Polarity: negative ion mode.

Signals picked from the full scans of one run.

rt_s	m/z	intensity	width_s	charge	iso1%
637	296.880	4.1e0	8	-	-
638	158.892	2.4e1	22	-	-
638	102.931	7.3e0	6	-	-
639	502.295	2.4e1	12	-	-
639	146.898	2.3e1	44	-	-
639	202.890	7.1e0	6	-	-
640	125.928	5.7e0	11	-	-
641	308.776	6.1e0	10	-	-
641	216.818	5.1e0	4	-	-
642	136.895	1.1e1	10	-	-
642	154.942	9.1e0	17	-	-
642	249.157	4.1e0	7	-	-
644	144.891	2.0e1	17	-	-
644	174.861	1.3e1	10	-	-
644	145.897	1.0e1	9	-	-
644	201.890	8.3e0	15	-	-
644	339.203	6.1e0	9	-	-
645	142.888	1.4e1	14	-	-
645	188.886	8.1e0	9	-	-
645	258.819	6.1e0	19	-	-
645	113.924	3.0e0	12	-	-
646	199.851	9.1e0	8	-	-
646	101.929	7.1e0	15	-	-
647	101.967	1.0e1	15	-	-
647	248.945	8.5e0	8	-	-
647	136.890	6.1e0	9	-	-
647	243.194	5.1e0	17	-	-
648	270.861	1.0e1	8	-	-
652	264.812	1.0e1	5	-	-
654	187.937	3.0e0	9	-	-
655	146.940	8.1e0	11	-	-
655	339.193	6.1e0	7	-	-
655	150.912	4.1e0	9	-	-
657	104.928	4.1e0	10	-	-
659	250.942	7.1e0	8	-	-
659	188.883	6.1e0	11	-	-
659	429.804	5.1e0	25	-	-
660	137.008	1.2e1	17	-	-
660	240.862	9.1e0	6	-	-
661	143.897	1.6e1	32	-	-
661	117.926	1.6e1	5	-	-
661	174.863	1.5e1	6	-	-
661	677.346	7.1e0	6	-	-
663	265.146	1.1e1	11	-	-
663	401.808	6.8e0	11	-	-
663	169.879	6.7e0	11	-	-
664	565.334	1.7e1	4	-	-
665	238.867	5.5e0	11	-	-
666	187.888	5.1e0	6	-	-
666	101.933	4.1e0	7	-	-
668	576.201	2.3e1	7	-	-
668	202.890	8.1e0	9	-	-
669	161.890	2.1e1	15	-	-
669	190.883	1.1e1	6	-	-
669	260.819	1.0e1	8	-	-
670	201.896	1.1e1	7	-	-
670	114.933	6.3e0	10	-	-
670	181.896	5.1e0	10	-	-
671	246.851	8.1e0	14	-	-
671	123.902	5.1e0	7	-	-
673	102.952	1.6e1	6	-	-
673	137.005	9.1e0	6	-	-
673	408.174	7.1e0	8	-	-
675	174.865	2.0e1	6	-	-
675	265.148	1.2e1	6	-	-
676	146.897	1.9e1	11	-	-
676	118.929	1.2e1	4	-	-
676	140.898	1.1e1	54	-	-
677	136.890	7.1e0	14	-	-
679	513.296	1.4e1	9	-	-
679	277.142	1.1e1	12	-	-
679	180.844	8.9e0	17	-	-
680	129.926	4.1e0	15	-	-
681	485.265	1.0e1	13	-	-
682	112.983	1.5e1	7	-	-
682	137.007	1.0e1	5	-	-
682	169.883	9.1e0	13	-	-
682	145.898	7.8e0	8	-	-
685	176.854	1.4e1	10	-	-
686	134.894	1.0e1	7	-	-
686	202.886	9.1e0	5	-	-
686	114.932	5.1e0	7	-	-
687	123.971	4.1e0	7	-	-
689	117.927	1.8e1	24	-	-
689	118.917	6.1e0	6	-	-
689	244.849	4.1e0	6	-	-
690	148.901	6.7e0	10	-	-
691	202.891	1.0e1	8	-	-
691	101.964	5.1e0	7	-	-
692	103.916	3.0e0	12	-	-
693	596.301	1.5e1	7	-	-
693	244.859	9.1e0	11	-	-
693	187.886	4.1e0	10	-	-
695	104.928	5.1e0	7	-	-
696	174.863	1.8e1	14	-	-
697	169.875	1.3e1	14	-	-
698	102.932	9.1e0	23	-	-
699	146.896	1.8e1	7	-	-
700	140.901	9.1e0	8	-	-
701	485.291	1.4e1	6	-	-
701	188.888	6.1e0	13	-	-
702	117.924	1.3e1	7	-	-
702	344.853	1.1e1	10	-	-
702	167.879	5.1e0	11	-	-
703	476.265	1.7e1	8	-	-
703	118.925	1.4e1	27	-	-
703	101.968	7.1e0	12	-	-
703	136.891	7.1e0	8	-	-
705	145.897	1.0e1	15	-	-
706	143.898	1.4e1	11	-	-
708	297.146	8.6e0	17	-	-
709	117.927	1.9e1	21	-	-
709	178.848	1.3e1	9	-	-
709	114.935	1.0e1	9	-	-
710	220.827	5.1e0	6	-	-
710	264.817	5.1e0	7	-	-
711	146.897	1.7e1	7	-	-
711	169.873	9.1e0	11	-	-
712	202.890	1.1e1	8	-	-
713	178.843	1.6e1	12	-	-
714	485.280	1.6e1	13	-	-
716	125.901	4.3e0	10	-	-
718	145.899	9.1e0	8	-	-
718	304.793	4.1e0	5	-	-
719	137.009	1.2e1	24	-	-
719	112.985	1.1e1	29	-	-
720	102.941	1.1e1	8	-	-
720	136.889	7.1e0	13	-	-
720	104.931	4.1e0	7	-	-
720	263.836	4.1e0	9	-	-
721	144.924	7.1e0	5	-	-
723	164.891	1.9e1	9	-	-
723	174.864	1.8e1	16	-	-
723	125.928	6.1e0	5	-	-
723	552.188	6.1e0	7	-	-
725	158.894	1.7e1	10	-	-
725	140.899	1.1e1	6	-	-
725	201.899	6.1e0	8	-	-
726	401.792	3.0e0	6	-	-
727	112.988	8.4e0	15	-	-
728	176.851	1.4e1	9	-	-
728	344.856	6.8e0	9	-	-
728	190.884	6.1e0	8	-	-
730	101.969	6.1e0	11	-	-
731	102.940	1.5e1	12	-	-
731	146.898	1.5e1	7	-	-
731	125.928	6.1e0	6	-	-
731	188.885	6.1e0	11	-	-
732	567.352	2.2e1	7	-	-
732	142.891	1.4e1	13	-	-
732	202.890	7.1e0	12	-	-
734	148.904	7.1e0	8	-	-
735	134.894	1.2e1	22	-	-
738	143.898	1.1e1	22	-	-
738	145.896	1.0e1	18	-	-
739	176.848	1.1e1	10	-	-
740	486.274	1.2e1	8	-	-
740	137.010	1.2e1	11	-	-
742	174.860	1.3e1	6	-	-
743	117.925	2.1e1	39	-	-
743	146.932	1.1e1	13	-	-
744	167.874	1.0e1	11	-	-
744	201.891	8.6e0	13	-	-
745	143.895	9.1e0	14	-	-
745	340.855	7.1e0	8	-	-
745	264.818	3.0e0	8	-	-
745	177.863	3.0e0	11	-	-
746	125.928	8.1e0	13	-	-
746	325.185	7.1e0	4	-	-
746	129.928	3.0e0	10	-	-
748	146.896	1.9e1	11	-	-
748	176.850	1.6e1	8	-	-
748	134.893	1.1e1	15	-	-
748	548.149	9.6e0	9	-	-
749	174.863	1.5e1	6	-	-
749	183.008	6.1e0	11	-	-
750	164.892	2.2e1	35	-	-
750	161.890	1.8e1	13	-	-
750	506.327	1.4e1	8	-	-
750	101.967	8.1e0	10	-	-
751	716.385	5.1e0	10	-	-
751	713.169	5.1e0	6	-	-
752	137.003	7.1e0	10	-	-
753	507.253	1.7e1	7	-	-
753	594.149	5.1e0	6	-	-
754	447.072	1.5e1	7	-	-
754	546.160	1.1e1	6	-	-
754	148.899	1.0e1	10	-	-
755	118.925	1.5e1	14	-	-
755	202.886	9.3e0	6	-	-
755	588.148	7.1e0	4	-	-
756	379.149	2.4e1	9	-	-
756	591.130	1.0e1	7	-	-
756	318.748	5.1e0	7	-	-
757	278.218	2.5e1	9	-	-
757	446.921	8.1e0	8	-	-
757	180.837	7.1e0	8	-	-
757	163.891	6.2e0	6	-	-
757	187.935	4.1e0	7	-	-
758	201.890	8.2e0	9	-	-
758	632.399	6.1e0	6	-	-
758	127.930	5.1e0	9	-	-
759	161.891	1.8e1	30	-	-
759	167.967	6.1e0	13	-	-
760	697.086	1.0e1	16	-	-
760	265.151	6.1e0	18	-	-
761	545.160	2.3e1	6	-	-
761	158.890	1.7e1	8	-	-
761	114.933	1.0e1	8	-	-
761	136.895	7.6e0	3	-	-
762	125.926	7.1e0	12	-	-
763	169.876	1.2e1	35	-	-
763	125.931	1.0e1	14	-	-
765	167.878	5.1e0	5	-	-
766	143.899	1.4e1	5	-	-
767	146.931	5.4e0	13	-	-
772	201.889	7.6e0	5	-	-
772	299.264	7.1e0	7	-	-
773	146.892	1.6e1	6	-	-
773	117.928	1.5e1	9	-	-
773	137.009	1.0e1	19	-	-
773	180.836	7.5e0	6	-	-
773	145.970	4.1e0	4	-	-
774	156.890	1.7e1	9	-	-
774	148.898	1.0e1	4	-	-
775	309.180	1.1e1	9	-	-
775	152.998	5.1e0	5	-	-
776	190.883	3.0e0	7	-	-
777	178.885	5.1e0	8	-	-
780	102.962	4.5e0	7	-	-
780	172.865	3.0e0	11	-	-
781	178.839	1.4e1	18	-	-
781	309.173	1.2e1	6	-	-
781	125.927	9.1e0	12	-	-
781	104.927	5.1e0	15	-	-
782	535.162	2.0e1	7	-	-
782	174.866	1.7e1	19	-	-
782	152.993	1.0e1	7	-	-
783	183.009	4.1e0	5	-	-
784	537.167	7.1e0	9	-	-
785	146.891	1.1e1	8	-	-
786	101.966	6.1e0	9	-	-
786	265.141	6.1e0	7	-	-
787	117.929	1.5e1	14	-	-
787	142.889	1.4e1	10	-	-
788	104.927	5.1e0	15	-	-
789	187.882	1.1e1	13	-	-
791	102.935	1.3e1	21	-	-
792	148.902	9.5e0	10	-	-
792	144.925	8.2e0	9	-	-
793	161.891	2.1e1	18	-	-
793	169.879	1.0e1	11	-	-
793	101.936	6.1e0	11	-	-
794	344.865	7.1e0	7	-	-
795	201.892	1.2e1	8	-	-
795	146.930	1.0e1	6	-	-
795	158.933	4.1e0	8	-	-
796	158.893	1.3e1	9	-	-
796	112.985	1.3e1	17	-	-
797	176.860	1.2e1	12	-	-
797	714.174	4.1e0	7	-	-
798	270.867	6.1e0	9	-	-
798	445.235	5.1e0	10	-	-
799	142.888	1.5e1	17	-	-
799	597.303	1.1e1	7	-	-
799	299.254	9.1e0	6	-	-
800	156.894	1.7e1	19	-	-
800	422.232	1.3e1	7	-	-
801	265.146	9.1e0	17	-	-
802	256.824	6.1e0	7	-	-
803	310.174	1.4e1	15	-	-
804	156.891	1.5e1	7	-	-
804	134.895	1.4e1	23	-	-
804	184.888	6.1e0	14	-	-
804	486.305	5.3e0	6	-	-
805	302.778	5.1e0	7	-	-
807	118.928	8.4e0	8	-	-
808	118.924	1.3e1	8	-	-
808	518.964	5.1e0	10	-	-
808	123.905	4.1e0	11	-	-
810	485.276	2.2e1	8	-	-
810	144.886	1.8e1	15	-	-
810	146.897	1.4e1	12	-	-
810	143.895	1.1e1	12	-	-
810	144.922	8.3e0	21	-	-
811	713.178	6.1e0	7	-	-
812	167.976	7.1e0	12	-	-
812	202.894	5.1e0	9	-	-
813	158.894	1.5e1	13	-	-
814	137.009	1.3e1	10	-	-
815	117.929	1.4e1	9	-	-
815	198.900	9.1e0	9	-	-
815	199.849	8.1e0	7	-	-
815	145.898	6.1e0	19	-	-
815	168.989	5.1e0	9	-	-
815	123.898	3.0e0	9	-	-
816	125.929	1.0e1	10	-	-
817	433.240	1.3e1	9	-	-
817	174.894	4.9e0	4	-	-
818	660.424	2.2e1	7	-	-
818	164.892	1.4e1	6	-	-
818	201.895	8.1e0	9	-	-
819	134.892	1.1e1	18	-	-
819	201.888	8.1e0	15	-	-
821	169.878	9.1e0	5	-	-
821	140.892	6.1e0	6	-	-
821	114.931	5.1e0	10	-	-
822	198.896	9.1e0	9	-	-
823	164.898	2.1e1	5	-	-
823	502.135	3.0e0	11	-	-
824	176.859	1.6e1	4	-	-
824	381.234	1.0e1	9	-	-
825	143.894	9.5e0	7	-	-
825	167.879	9.1e0	11	-	-
825	190.880	6.1e0	10	-	-
825	179.860	5.1e0	6	-	-
826	174.861	1.3e1	17	-	-
826	104.931	4.1e0	9	-	-
827	101.965	1.2e1	6	-	-
827	148.898	7.5e0	10	-	-
828	161.890	1.9e1	9	-	-
828	145.895	8.1e0	6	-	-
828	259.840	5.1e0	4	-	-
828	158.932	5.1e0	6	-	-
829	160.891	2.3e1	38	-	-
829	164.892	1.7e1	7	-	-
829	118.925	9.1e0	19	-	-
829	102.967	6.1e0	12	-	-
829	104.931	4.1e0	9	-	-
832	114.939	9.8e0	6	-	-
832	190.888	4.1e0	8	-	-
833	381.227	1.0e1	9	-	-
834	178.844	1.3e1	31	-	-
834	142.884	9.2e0	6	-	-
834	143.897	8.6e0	6	-	-
837	113.922	9.0e0	5	-	-
838	102.935	1.0e1	19	-	-
838	154.946	7.1e0	8	-	-
840	158.891	2.1e1	16	-	-
840	344.852	7.5e0	13	-	-
840	125.930	7.1e0	11	-	-
841	117.925	1.7e1	11	-	-
841	1003.310	4.3e0	8	-	-
842	713.177	1.4e1	14	1	50
843	112.986	2.0e1	32	-	-
843	174.860	1.4e1	6	-	-
843	118.928	1.4e1	17	-	-
845	134.894	1.4e1	15	-	-
846	136.891	1.3e1	26	-	-
847	169.872	8.8e0	5	-	-
847	123.902	7.1e0	6	-	-
847	143.896	6.1e0	7	-	-
847	119.917	5.1e0	6	-	-
848	397.218	4.1e0	12	-	-
848	171.876	3.8e0	5	-	-
849	146.899	1.2e1	15	-	-
849	262.815	7.1e0	7	-	-
850	484.269	1.1e1	6	-	-
850	137.006	1.1e1	5	-	-
850	715.178	6.1e0	8	-	-
851	122.969	2.4e1	9	-	-
851	176.847	1.4e1	10	-	-
853	925.219	1.0e1	14	-	-
854	144.882	2.1e1	8	-	-
854	742.503	5.6e0	9	-	-
855	201.892	1.2e1	10	-	-
855	143.893	7.1e0	4	-	-
855	246.857	6.0e0	18	-	-
856	202.886	7.1e0	8	-	-
856	638.173	4.1e0	6	-	-
857	134.895	1.7e1	17	-	-
857	132.923	4.1e0	8	-	-
859	140.899	1.1e1	19	-	-
859	342.847	4.1e0	10	-	-
860	300.816	5.1e0	13	-	-
861	164.891	1.8e1	19	-	-
861	182.995	5.1e0	9	-	-
862	199.849	1.1e1	7	-	-
862	293.174	8.1e0	5	-	-
862	311.170	5.7e0	4	-	-
862	297.237	5.1e0	7	-	-
863	158.894	2.1e1	28	-	-
863	174.861	1.1e1	8	-	-
863	198.892	1.1e1	9	-	-
863	125.899	9.2e0	13	-	-
866	353.195	2.1e1	6	-	-
866	114.935	7.1e0	10	-	-
867	484.270	1.8e1	6	-	-
868	136.893	1.2e1	4	-	-
868	142.886	1.0e1	14	-	-
870	515.230	1.0e1	6	-	-
871	117.927	1.8e1	14	-	-
871	143.900	1.2e1	10	-	-
872	216.847	1.1e1	13	-	-
872	169.878	1.0e1	7	-	-
873	176.846	1.4e1	15	-	-
873	123.902	1.0e1	7	-	-
874	485.283	2.3e1	5	-	-
874	114.932	1.3e1	15	-	-
875	280.238	1.9e1	11	-	-
